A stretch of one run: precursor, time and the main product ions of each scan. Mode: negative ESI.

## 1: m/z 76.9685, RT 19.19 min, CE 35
(58.970 3)
(59.966 1)
(59.984 1)
(76.968 100)

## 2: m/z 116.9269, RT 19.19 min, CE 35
(60.992 1)
(72.968 1)
(73.028 3)
(90.008 1)
(99.924 21)
(116.927 100)

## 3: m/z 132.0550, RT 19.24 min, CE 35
(65.013 24)
(91.029 49)
(106.039 66)
(115.002 42)
(115.919 100)
(123.086 18)

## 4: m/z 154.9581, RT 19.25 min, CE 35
(76.969 1)
(136.948 2)
(154.958 100)

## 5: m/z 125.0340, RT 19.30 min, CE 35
(55.933 11)
(65.997 20)
(67.029 25)
(96.037 12)
(97.039 20)
(125.034 100)

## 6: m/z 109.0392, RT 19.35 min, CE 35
(54.971 17)
(57.907 17)
(57.977 18)
(68.013 100)
(83.049 21)

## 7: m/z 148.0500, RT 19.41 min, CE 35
(65.997 78)
(106.040 100)
(120.992 51)
(121.028 78)
(121.038 59)
(122.023 66)
(122.034 71)

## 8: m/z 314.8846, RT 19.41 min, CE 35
(274.892 11)
(296.841 4)
(296.874 97)
(314.884 100)

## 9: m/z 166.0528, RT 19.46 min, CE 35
(79.956 36)
(80.964 3)
(166.053 100)

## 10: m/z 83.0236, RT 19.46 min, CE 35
(54.992 2)
(83.024 100)

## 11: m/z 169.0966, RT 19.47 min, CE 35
(55.024 4)
(74.984 4)
(125.096 9)
(169.097 100)

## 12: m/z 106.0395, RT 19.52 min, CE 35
(54.024 1)
(64.018 9)
(65.013 12)
(79.029 1)
(106.039 100)

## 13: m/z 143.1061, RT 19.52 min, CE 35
(78.064 3)
(99.043 9)
(118.142 4)
(124.066 5)
(143.106 100)

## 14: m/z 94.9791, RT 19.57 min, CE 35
(76.968 100)
(94.979 43)

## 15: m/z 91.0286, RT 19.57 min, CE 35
(64.018 7)
(74.989 85)
(75.961 12)
(91.029 100)

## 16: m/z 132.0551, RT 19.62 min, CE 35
(65.013 38)
(91.029 54)
(92.032 28)
(106.039 99)
(115.002 42)
(115.919 100)
(124.120 31)

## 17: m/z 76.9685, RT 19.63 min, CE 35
(58.970 2)
(59.966 1)
(59.984 1)
(76.968 100)

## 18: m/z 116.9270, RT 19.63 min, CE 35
(60.991 1)
(73.028 4)
(90.008 1)
(99.924 20)
(116.927 100)

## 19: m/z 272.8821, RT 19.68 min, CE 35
(116.927 100)
(248.144 3)
(254.871 4)
(254.917 4)
(272.885 5)

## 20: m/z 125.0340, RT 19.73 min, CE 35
(65.997 28)
(67.029 43)
(82.079 16)
(94.979 17)
(125.034 100)

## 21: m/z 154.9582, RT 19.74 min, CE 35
(76.968 1)
(80.964 1)
(136.947 2)
(154.958 100)

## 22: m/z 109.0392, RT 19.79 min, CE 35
(64.548 18)
(65.155 18)
(66.805 19)
(67.017 30)
(68.013 100)
(68.532 18)
(72.187 18)
(83.049 24)
(91.183 21)
(95.456 19)

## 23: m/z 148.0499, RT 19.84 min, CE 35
(59.180 43)
(86.724 39)
(105.689 41)
(106.039 100)
(122.035 77)
(129.684 43)
(140.145 39)

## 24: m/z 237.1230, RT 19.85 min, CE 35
(50.938 2)
(95.913 2)
(193.133 14)
(211.896 2)
(232.173 2)
(237.123 100)

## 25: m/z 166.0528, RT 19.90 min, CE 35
(79.956 35)
(80.964 3)
(166.053 100)

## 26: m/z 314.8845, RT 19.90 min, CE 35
(274.892 14)
(296.840 4)
(296.874 97)
(314.884 100)

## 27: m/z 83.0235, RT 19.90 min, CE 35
(65.013 3)
(83.024 100)

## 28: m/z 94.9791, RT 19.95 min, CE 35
(76.968 100)
(94.979 41)

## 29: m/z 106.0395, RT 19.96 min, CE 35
(64.018 9)
(65.013 15)
(79.029 1)
(106.039 100)

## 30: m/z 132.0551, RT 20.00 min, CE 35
(65.013 34)
(71.963 30)
(83.034 26)
(91.029 47)
(92.032 23)
(106.039 75)
(115.002 54)
(115.919 100)

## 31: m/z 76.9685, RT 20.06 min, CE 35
(58.970 3)
(59.984 1)
(76.968 100)

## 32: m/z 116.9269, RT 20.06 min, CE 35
(60.992 2)
(73.028 4)
(90.008 2)
(99.924 21)
(116.927 100)

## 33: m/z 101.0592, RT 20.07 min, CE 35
(56.994 5)
(60.992 3)
(74.330 1)
(81.661 1)
(85.236 1)
(101.059 100)

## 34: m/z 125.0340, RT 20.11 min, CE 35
(65.997 28)
(67.029 37)
(68.012 14)
(76.012 13)
(79.956 14)
(93.037 13)
(94.980 13)
(97.039 16)
(125.034 100)

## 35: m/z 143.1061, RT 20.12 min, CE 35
(99.044 9)
(108.905 5)
(143.106 100)

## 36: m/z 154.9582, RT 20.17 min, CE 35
(76.969 1)
(136.947 2)
(154.958 100)

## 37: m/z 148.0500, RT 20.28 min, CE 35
(78.040 38)
(106.040 100)
(107.024 42)
(122.035 45)

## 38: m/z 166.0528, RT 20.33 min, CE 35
(79.956 37)
(80.964 3)
(166.053 100)

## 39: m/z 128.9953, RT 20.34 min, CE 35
(58.992 55)
(68.994 56)
(85.028 10)
(128.995 100)

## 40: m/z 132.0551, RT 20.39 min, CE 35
(65.013 34)
(71.012 21)
(81.942 19)
(91.029 84)
(92.024 27)
(105.044 27)
(106.040 100)
(115.002 44)
(115.919 61)

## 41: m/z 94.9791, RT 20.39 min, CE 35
(76.968 100)
(94.979 42)

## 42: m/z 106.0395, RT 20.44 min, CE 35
(53.930 1)
(64.018 9)
(65.013 14)
(79.028 1)
(106.039 100)

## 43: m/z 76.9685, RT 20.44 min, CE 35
(58.970 2)
(59.966 1)
(59.984 1)
(76.968 100)

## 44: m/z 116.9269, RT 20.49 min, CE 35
(60.992 1)
(73.028 4)
(90.008 2)
(92.029 1)
(99.007 1)
(99.924 19)
(116.927 100)

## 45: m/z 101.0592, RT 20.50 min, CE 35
(56.994 4)
(60.992 3)
(61.066 1)
(86.067 1)
(101.059 100)

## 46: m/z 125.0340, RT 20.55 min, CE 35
(65.997 21)
(67.029 32)
(125.034 100)

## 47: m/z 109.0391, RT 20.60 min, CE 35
(50.856 20)
(51.636 17)
(53.834 16)
(56.228 15)
(61.370 16)
(63.308 16)
(66.369 20)
(67.018 24)
(68.013 100)

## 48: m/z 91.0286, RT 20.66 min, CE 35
(64.018 4)
(74.989 66)
(75.961 10)
(91.029 100)

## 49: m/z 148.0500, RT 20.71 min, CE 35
(56.044 24)
(65.013 28)
(106.039 100)
(122.024 50)
(122.034 70)

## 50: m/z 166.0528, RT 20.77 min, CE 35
(79.956 36)
(80.964 3)
(166.053 100)

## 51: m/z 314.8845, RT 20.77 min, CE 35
(274.893 14)
(296.874 96)
(314.884 100)

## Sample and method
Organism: Mus musculus
MS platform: Thermo Q Exactive Orbitrap
Genotype: Akita (diabetic dam)
Method: HILIC, polarity switching, 13C-glucose tracing
Material: placenta
Run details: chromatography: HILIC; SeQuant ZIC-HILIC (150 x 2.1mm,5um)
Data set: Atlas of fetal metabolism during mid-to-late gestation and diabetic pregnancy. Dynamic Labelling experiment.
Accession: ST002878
